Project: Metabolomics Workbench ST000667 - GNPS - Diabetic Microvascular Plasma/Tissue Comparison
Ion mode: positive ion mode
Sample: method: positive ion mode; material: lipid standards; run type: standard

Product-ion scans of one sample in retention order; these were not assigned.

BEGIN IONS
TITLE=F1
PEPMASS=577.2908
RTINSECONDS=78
577.294 100
456.944 73
516.965 50
374.940 31
59.062 21
472.921 20
369.169 11
195.033 11
392.956 9
556.994 8
410.940 7
394.909 7
216.950 7
133.087 7
368.921 7
347.928 7
326.230 6
298.944 6
517.297 5
496.939 5
491.010 5
472.880 5
END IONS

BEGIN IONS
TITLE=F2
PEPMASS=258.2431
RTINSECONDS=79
258.242 100
217.019 98
230.249 77
157.015 36
98.975 24
240.225 19
223.070 18
57.076 12
241.142 9
240.236 7
175.028 5
62.065 5
98.987 4
END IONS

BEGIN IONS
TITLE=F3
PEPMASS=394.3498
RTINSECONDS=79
195.122 100
377.327 71
293.004 52
232.980 37
229.931 30
289.985 27
250.995 27
149.023 22
133.083 21
89.061 19
311.021 17
283.062 8
148.888 7
311.005 6
247.948 5
217.954 5
366.884 4
353.023 4
150.028 4
335.126 4
124.114 4
177.109 3
END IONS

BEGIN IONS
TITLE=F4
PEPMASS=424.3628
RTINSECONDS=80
424.362 100
239.151 67
407.337 48
133.085 16
89.062 12
407.248 6
149.023 6
177.110 6
262.900 4
195.123 3
320.060 3
259.980 3
59.066 3
END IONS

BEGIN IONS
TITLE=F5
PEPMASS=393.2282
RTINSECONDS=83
149.024 100
374.939 97
271.935 59
272.940 54
332.995 41
267.965 30
216.948 25
332.980 23
279.153 22
195.035 22
261.149 21
59.063 20
333.088 19
332.960 19
274.935 19
270.947 17
270.985 17
272.967 15
199.126 15
342.021 14
290.930 14
288.916 14
END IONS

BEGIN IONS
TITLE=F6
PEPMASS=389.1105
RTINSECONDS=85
195.036 100
116.968 29
371.053 20
281.052 6
223.062 6
207.034 5
134.979 5
225.042 4
297.084 4
END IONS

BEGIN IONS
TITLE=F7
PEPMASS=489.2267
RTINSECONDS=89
489.222 100
105.072 54
429.004 27
237.083 19
384.945 13
249.109 13
383.156 11
472.312 10
444.938 9
322.961 8
297.030 8
293.101 7
278.903 7
406.950 7
133.090 6
368.910 6
315.035 6
111.043 5
116.969 5
384.873 4
59.068 3
119.045 2
END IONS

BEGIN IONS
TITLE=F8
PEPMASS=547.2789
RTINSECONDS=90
547.278 100
59.063 19
530.378 6
427.007 4
487.028 2
404.237 2
487.191 1
424.981 1
119.088 1
486.945 1
545.562 1
400.947 1
403.235 1
398.975 1
291.224 1
232.986 1
336.262 1
209.116 1
247.208 1
338.982 1
530.307 1
530.421 1
END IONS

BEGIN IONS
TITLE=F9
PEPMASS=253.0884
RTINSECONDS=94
195.036 100
116.968 68
59.063 42
253.089 12
134.978 6
END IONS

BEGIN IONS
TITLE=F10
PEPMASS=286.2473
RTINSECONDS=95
59.063 100
251.198 30
269.211 25
269.250 20
215.181 17
240.230 10
233.187 9
269.170 9
166.004 7
165.968 6
81.068 5
165.004 4
269.278 4
109.102 4
226.194 4
223.185 4
215.204 4
116.966 4
191.178 4
104.993 4
149.098 3
139.005 3
END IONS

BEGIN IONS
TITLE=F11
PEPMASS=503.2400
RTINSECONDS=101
503.243 100
119.087 23
105.069 22
323.223 17
336.933 14
383.180 13
338.959 13
354.944 12
442.982 12
338.993 12
195.038 10
355.008 9
276.986 9
421.233 8
420.954 8
316.942 8
380.970 8
369.170 8
338.936 8
336.885 8
442.912 7
206.888 7
END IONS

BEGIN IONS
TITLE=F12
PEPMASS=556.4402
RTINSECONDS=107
556.439 100
371.227 20
539.410 15
355.073 7
133.085 5
281.051 4
177.111 4
539.127 4
371.104 4
223.063 4
89.062 3
521.131 2
503.114 2
257.248 2
373.082 2
301.275 2
357.062 2
496.153 2
299.060 2
221.137 1
435.952 1
283.171 1
END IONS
